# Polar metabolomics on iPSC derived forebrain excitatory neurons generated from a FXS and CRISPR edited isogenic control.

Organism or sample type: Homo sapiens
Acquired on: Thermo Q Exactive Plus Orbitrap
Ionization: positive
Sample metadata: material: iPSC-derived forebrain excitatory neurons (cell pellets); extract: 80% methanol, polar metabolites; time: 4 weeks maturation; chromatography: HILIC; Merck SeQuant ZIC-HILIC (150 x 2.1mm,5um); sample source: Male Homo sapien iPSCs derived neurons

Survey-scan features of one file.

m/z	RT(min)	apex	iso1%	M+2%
234.149	10.55	2.6e4	-	-
154.098	10.55	2.5e4	-	-
181.097	10.55	2.5e4	-	-
140.071	10.57	1.0e5	-	-
442.147	10.60	8.0e4	-	-
74.095	10.60	4.9e4	-	-
313.064	10.60	3.9e4	-	-
175.144	10.60	3.1e4	-	-
134.081	10.60	2.7e4	-	-
296.097	10.60	2.5e4	-	-
336.140	10.62	7.5e4	-	-
134.045	10.62	6.5e4	-	-
332.885	10.62	4.5e4	-	-
620.197	10.62	4.0e4	-	-
456.840	10.62	3.8e4	-	-
74.091	10.62	2.7e4	-	-
237.955	10.62	2.6e4	-	-
228.196	10.62	2.6e4	-	-
187.108	10.62	2.3e4	-	-
396.861	10.62	2.2e4	-	-
373.911	10.64	1.0e5	-	-
436.866	10.64	8.7e4	-	-
291.082	10.64	6.8e4	-	-
354.866	10.64	6.5e4	-	-
336.092	10.64	5.0e4	-	-
402.840	10.64	3.9e4	-	-
127.123	10.64	3.0e4	-	-
365.105	10.64	3.0e4	-	-
150.091	10.64	2.9e4	-	-
118.074	10.64	2.7e4	-	-
146.118	10.64	2.5e4	-	-
105.111	10.67	3.9e5	-	-
452.844	10.67	8.0e4	-	-
395.893	10.67	3.9e4	-	-
192.102	10.67	2.5e4	-	-
354.036	10.67	2.4e4	-	-
242.175	10.67	2.1e4	-	-
478.821	10.67	2.0e4	-	-
170.093	10.67	1.8e4	-	-
175.131	10.67	1.7e4	-	-
358.876	10.69	7.8e4	-	-
474.825	10.69	4.8e4	-	-
242.642	10.72	4.0e5	22	-
710.077	10.72	2.7e5	-	-
710.363	10.72	1.4e5	-	-
621.317	10.72	9.0e4	-	-
828.422	10.72	8.7e4	-	-
134.118	10.72	7.2e4	-	-
710.649	10.72	4.2e4	-	-
323.145	10.72	4.0e4	-	-
376.848	10.72	3.3e4	-	-
293.945	10.72	2.9e4	-	-
335.931	10.72	2.6e4	-	-
190.134	10.72	2.4e4	-	-
123.041	10.74	4.9e5	15	-
142.948	10.74	4.0e5	-	-
262.907	10.74	2.0e5	-	-
709.790	10.74	1.7e5	-	-
340.081	10.74	1.4e5	-	-
164.930	10.74	1.0e5	-	-
118.091	10.74	8.5e4	-	-
828.756	10.74	3.6e4	-	-
124.112	10.74	2.7e4	-	-
338.108	10.74	2.5e4	-	-
360.883	10.74	2.4e4	-	-
415.884	10.74	2.0e4	-	-
380.858	10.77	1.3e5	-	-
275.934	10.77	8.6e4	-	-
458.848	10.77	7.3e4	-	-
183.975	10.77	3.9e4	-	-
362.063	10.77	3.5e4	-	-
322.873	10.77	2.7e4	-	-
277.967	10.77	2.7e4	-	-
188.107	10.77	2.3e4	-	-
709.934	10.79	2.4e5	-	-
828.088	10.79	1.8e5	-	-
379.915	10.79	9.1e4	-	-
621.443	10.79	8.3e4	-	-
257.005	10.79	8.2e4	-	-
297.916	10.79	5.1e4	-	-
259.957	10.79	3.6e4	-	-
87.045	10.79	2.9e4	-	-
201.973	10.79	2.8e4	-	-
170.129	10.79	2.7e4	-	-
203.184	10.79	2.6e4	-	-
710.220	10.81	2.0e5	-	-
827.921	10.81	9.7e4	187	-
278.987	10.81	6.5e4	-	-
382.865	10.81	5.6e4	-	-
306.082	10.81	4.9e4	-	-
300.970	10.81	4.8e4	-	-
104.111	10.81	4.3e4	-	-
240.925	10.81	3.6e4	-	-
280.162	10.81	3.2e4	-	-
621.694	10.81	3.2e4	-	-
203.150	10.84	1.6e5	-	-
710.507	10.84	7.0e4	-	-
621.569	10.84	4.4e4	-	-
238.038	10.84	2.6e4	-	-
154.098	10.84	2.6e4	-	-
89.108	10.84	2.3e4	-	-
185.128	10.84	2.2e4	-	-
140.071	10.86	7.9e4	-	-
227.102	10.86	3.0e4	-	-
177.958	10.86	2.9e4	-	-
128.082	10.86	2.6e4	-	-
286.237	10.86	2.4e4	-	-
712.219	10.89	4.8e4	-	-
134.071	10.89	3.3e4	-	-
323.109	10.89	2.9e4	-	-
221.074	10.89	2.9e4	-	-
267.173	10.89	2.4e4	-	-
712.505	10.91	4.4e4	-	-
143.154	10.91	2.8e4	-	-
166.098	10.91	2.5e4	-	-
373.322	10.91	2.2e4	-	-
223.119	10.91	2.2e4	-	-
95.061	10.94	3.8e5	-	-
70.066	10.94	2.4e5	9	-
657.122	10.94	6.4e4	-	-
712.362	10.94	5.4e4	-	-
188.176	10.94	4.6e4	-	-
221.186	10.94	4.6e4	-	-
248.076	10.94	3.9e4	-	-
277.103	10.94	3.6e4	-	-
131.082	10.94	3.0e4	-	-
691.060	10.94	2.8e4	-	-
159.076	10.94	2.4e4	-	-
635.141	10.96	4.6e5	24	9
307.083	10.96	4.4e5	24	-
105.111	10.96	2.9e5	-	-
212.085	10.96	8.5e4	-	-
484.116	10.96	6.2e4	-	-
749.080	10.96	3.7e4	-	-
173.129	10.96	3.1e4	-	-
296.098	10.96	2.4e4	-	-
706.081	10.96	2.2e4	-	-
328.223	10.96	1.6e4	-	-
669.078	10.99	2.2e5	51	60
262.050	10.99	4.9e4	-	-
111.044	10.99	3.3e4	-	-
308.081	10.99	3.2e4	-	-
657.149	10.99	2.8e4	-	-
226.107	10.99	2.2e4	-	-
203.107	10.99	2.1e4	-	-
263.087	11.01	6.7e4	-	-
118.091	11.01	6.3e4	-	-
733.107	11.01	4.3e4	-	-
194.137	11.01	2.9e4	-	-
186.077	11.01	2.8e4	-	-
196.170	11.01	2.5e4	-	-
123.081	11.01	2.4e4	-	-
149.082	11.01	2.4e4	-	-
167.013	11.01	1.8e4	-	-
245.077	11.03	5.8e4	-	-
711.126	11.03	4.8e4	-	-
358.233	11.03	3.2e4	-	-
830.586	11.03	3.1e4	166	-
712.076	11.03	2.7e4	-	-
187.108	11.03	2.7e4	-	-
118.074	11.03	2.2e4	-	-
212.165	11.03	2.0e4	-	-
755.090	11.06	3.2e4	-	-
212.109	11.06	2.8e4	-	-
104.112	11.06	2.7e4	-	-
297.907	11.06	2.0e4	-	-
249.072	11.08	1.5e5	-	-
218.975	11.08	3.0e4	-	-
173.165	11.08	2.2e4	-	-
143.040	11.08	2.1e4	-	-
188.107	11.08	1.9e4	-	-
70.066	11.11	2.4e5	-	-
183.965	11.11	4.5e4	-	-
271.053	11.11	3.9e4	-	-
379.906	11.11	2.9e4	-	-
155.107	11.11	2.6e4	-	-
158.137	11.11	2.1e4	-	-
119.049	11.11	1.9e4	-	-
262.888	11.13	1.2e5	-	-
373.901	11.13	4.6e4	-	-
357.924	11.13	4.4e4	-	-
183.168	11.13	2.1e4	-	-
114.092	11.16	3.6e5	-	-
142.939	11.16	2.3e5	-	-
256.928	11.16	3.7e4	-	-
354.026	11.16	3.0e4	-	-
241.179	11.16	2.9e4	-	-
275.925	11.16	2.8e4	-	-
137.082	11.16	2.8e4	-	-
202.997	11.16	2.5e4	-	-
162.076	11.16	2.0e4	-	-
120.066	11.18	2.2e5	-	-
164.921	11.18	1.1e5	-	-
484.976	11.18	1.0e5	-	-
278.910	11.18	4.9e4	-	-
502.002	11.18	4.1e4	-	-
316.951	11.18	3.9e4	-	-
118.069	11.18	2.9e4	-	-
166.014	11.18	2.5e4	-	-
118.091	11.20	7.0e4	-	-
354.857	11.20	2.5e4	-	-
132.056	11.20	2.3e4	-	-
83.050	11.20	2.2e4	-	-
262.897	11.23	4.3e4	-	-
506.958	11.23	3.5e4	-	-
97.085	11.23	2.5e4	-	-
121.084	11.23	2.0e4	-	-
190.134	11.23	1.9e4	-	-
211.200	11.25	2.7e4	-	-
252.159	11.25	2.2e4	-	-
143.118	11.25	2.2e4	-	-
114.092	11.28	3.9e5	-	-
444.031	11.28	4.6e4	-	-
112.112	11.28	2.5e4	-	-
192.102	11.30	1.9e4	-	-
140.070	11.33	5.2e4	-	-
250.093	11.33	3.4e4	-	-
242.175	11.33	2.3e4	-	-
165.068	11.33	2.1e4	-	-
238.180	11.35	2.9e4	-	-
240.108	11.35	2.5e4	-	-
203.107	11.35	2.1e4	-	-
290.269	11.35	2.0e4	-	-
105.104	11.35	1.9e4	-	-
123.081	11.38	2.2e4	-	-
171.157	11.38	1.9e4	-	-
373.911	11.40	7.0e4	-	-
458.848	11.40	6.5e4	-	-
199.015	11.40	3.1e4	-	-
235.080	11.40	2.4e4	-	-
172.147	11.40	2.1e4	-	-
251.070	11.40	1.8e4	-	-
96.081	11.42	2.2e5	-	-
354.866	11.42	6.9e4	-	-
106.053	11.42	3.8e4	-	-
430.862	11.42	3.6e4	-	-
618.073	11.42	3.0e4	-	-
606.084	11.42	2.8e4	-	-
373.322	11.42	2.3e4	-	-
128.144	11.42	2.2e4	-	-
167.090	11.42	1.9e4	-	-
100.112	11.45	4.0e5	-	-
204.008	11.45	3.0e4	-	-
237.955	11.45	2.9e4	-	-
356.076	11.45	2.7e4	-	-
260.010	11.45	2.5e4	-	-
152.057	11.45	2.5e4	-	-
228.196	11.45	2.1e4	-	-
81.070	11.45	2.1e4	-	-
261.121	11.47	2.6e4	-	-
140.021	11.47	2.1e4	-	-
164.070	11.47	1.7e4	-	-
452.843	11.50	4.6e4	-	-
322.873	11.50	4.4e4	-	-
162.076	11.50	2.5e4	-	-
228.123	11.50	2.1e4	-	-
278.881	11.50	2.0e4	-	-
170.081	11.50	2.0e4	-	-
238.144	11.50	1.7e4	-	-
181.097	11.52	2.2e4	-	-
189.160	11.55	2.8e5	12	-
96.081	11.55	2.3e5	-	-
436.866	11.55	4.9e4	-	-
240.925	11.55	3.7e4	-	-
332.884	11.55	3.4e4	-	-
74.102	11.55	3.0e4	-	-
185.990	11.55	2.6e4	-	-
244.896	11.55	2.5e4	-	-
398.265	11.55	2.4e4	-	-
194.113	11.55	1.7e4	-	-
95.061	11.57	3.7e5	-	-
118.083	11.57	6.6e4	-	-
316.961	11.57	5.2e4	-	-
283.165	11.57	3.1e4	-	-
184.133	11.57	2.8e4	-	-
360.883	11.57	1.9e4	-	-
167.093	11.57	1.6e4	-	-
100.112	11.59	3.8e5	-	-
483.992	11.59	3.5e4	-	-
202.108	11.59	2.9e4	-	-
150.128	11.59	2.3e4	-	-
116.002	11.59	2.0e4	-	-
118.045	11.59	1.7e4	-	-
143.048	11.59	1.6e4	-	-
118.082	11.62	8.1e4	-	-
300.983	11.62	8.1e4	-	-
213.123	11.62	3.2e4	-	-
164.107	11.62	2.9e4	-	-
85.051	11.62	2.5e4	-	-
194.154	11.62	2.2e4	-	-
240.171	11.62	2.1e4	-	-
340.267	11.62	2.0e4	-	-
182.081	11.62	1.8e4	-	-
158.137	11.62	1.7e4	-	-
275.175	11.64	3.1e4	-	-
496.807	11.64	2.7e4	-	-
322.965	11.64	2.4e4	-	-
170.093	11.64	2.3e4	-	-
188.176	11.64	2.2e4	-	-
95.061	11.67	3.7e5	-	-
175.144	11.67	2.6e4	-	-
166.097	11.67	2.6e4	-	-
133.097	11.69	2.2e5	-	-
140.071	11.69	4.4e4	-	-
242.175	11.69	2.5e4	-	-
120.056	11.69	2.5e4	-	-
147.080	11.69	2.0e4	-	-
71.069	11.71	2.6e4	-	-
159.100	11.71	2.3e4	-	-
324.217	11.71	2.3e4	-	-
262.907	11.74	2.6e5	-	-
380.858	11.74	9.0e4	-	-
382.865	11.74	8.3e4	-	-
211.200	11.74	2.7e4	-	-
192.102	11.74	2.0e4	-	-
187.108	11.74	2.0e4	-	-
395.893	11.76	4.3e4	-	-
259.957	11.76	3.8e4	-	-
74.090	11.76	3.4e4	-	-
138.103	11.76	2.6e4	-	-
165.068	11.76	2.5e4	-	-
173.129	11.76	2.3e4	-	-
360.871	11.76	2.2e4	-	-
108.056	11.76	2.0e4	-	-
114.092	11.79	4.4e5	-	-
300.892	11.79	7.8e4	-	-
379.916	11.79	7.6e4	-	-
369.249	11.79	6.2e4	-	-
185.128	11.79	4.1e4	-	-
220.169	11.79	2.3e4	-	-
97.085	11.79	2.0e4	-	-
234.149	11.79	1.9e4	-	-
474.826	11.81	4.6e4	-	-
221.017	11.81	3.4e4	-	-
135.077	11.81	2.7e4	-	-
228.171	11.81	2.1e4	-	-
118.083	11.84	5.9e4	-	-
124.938	11.84	3.1e4	-	-
240.170	11.84	2.5e4	-	-
401.898	11.84	2.4e4	-	-
180.150	11.84	2.2e4	-	-
142.948	11.86	4.1e5	-	-
402.840	11.86	3.6e4	-	-
267.173	11.86	2.6e4	-	-
223.119	11.86	2.6e4	-	-
256.890	11.86	2.3e4	-	-
357.249	11.86	2.2e4	-	-
429.278	11.88	4.4e4	-	-
117.139	11.88	2.1e4	-	-
75.100	11.91	4.4e5	-	-
118.082	11.91	7.4e4	-	-
376.848	11.91	5.1e4	-	-
164.008	11.91	2.5e4	-	-
382.853	11.91	2.4e4	-	-
149.082	11.91	2.2e4	-	-
238.144	11.91	2.1e4	-	-
153.091	11.91	2.0e4	-	-
95.061	11.93	4.0e5	-	-
118.090	11.93	7.6e4	-	-
177.127	11.93	2.1e4	-	-
167.090	11.93	1.6e4	-	-
177.958	11.96	4.1e4	-	-
228.123	11.96	2.7e4	-	-
134.081	11.96	2.6e4	-	-
148.087	11.96	2.4e4	-	-
439.882	11.96	2.4e4	-	-
163.098	11.96	2.3e4	-	-
156.042	11.98	5.7e4	-	-
261.121	11.98	2.5e4	-	-
509.006	11.98	2.4e4	-	-
167.013	11.98	2.3e4	-	-
84.064	11.98	2.1e4	-	-
73.077	12.00	8.3e4	-	-
319.898	12.00	4.7e4	-	-
173.165	12.00	2.7e4	-	-
198.124	12.00	1.9e4	-	-
284.206	12.00	1.8e4	-	-
251.070	12.00	1.8e4	-	-
147.065	12.03	2.9e4	-	-
137.107	12.03	2.2e4	-	-
155.107	12.03	2.1e4	-	-
100.112	12.05	3.8e5	-	-
144.982	12.05	3.6e5	-	-
183.975	12.05	4.8e4	-	-
480.830	12.05	3.8e4	-	-
293.945	12.05	3.1e4	-	-
161.128	12.05	2.5e4	-	-
160.133	12.05	2.0e4	-	-
219.983	12.05	1.7e4	-	-
405.009	12.08	5.5e4	-	-
529.986	12.08	4.6e4	-	-
603.023	12.08	3.3e4	-	-
598.068	12.08	3.1e4	-	-
252.159	12.08	2.5e4	-	-
340.267	12.08	2.3e4	-	-
181.097	12.08	2.2e4	-	-
190.134	12.10	2.7e4	-	-
194.154	12.10	1.9e4	-	-
235.180	12.10	1.9e4	-	-
242.175	12.13	2.3e4	-	-
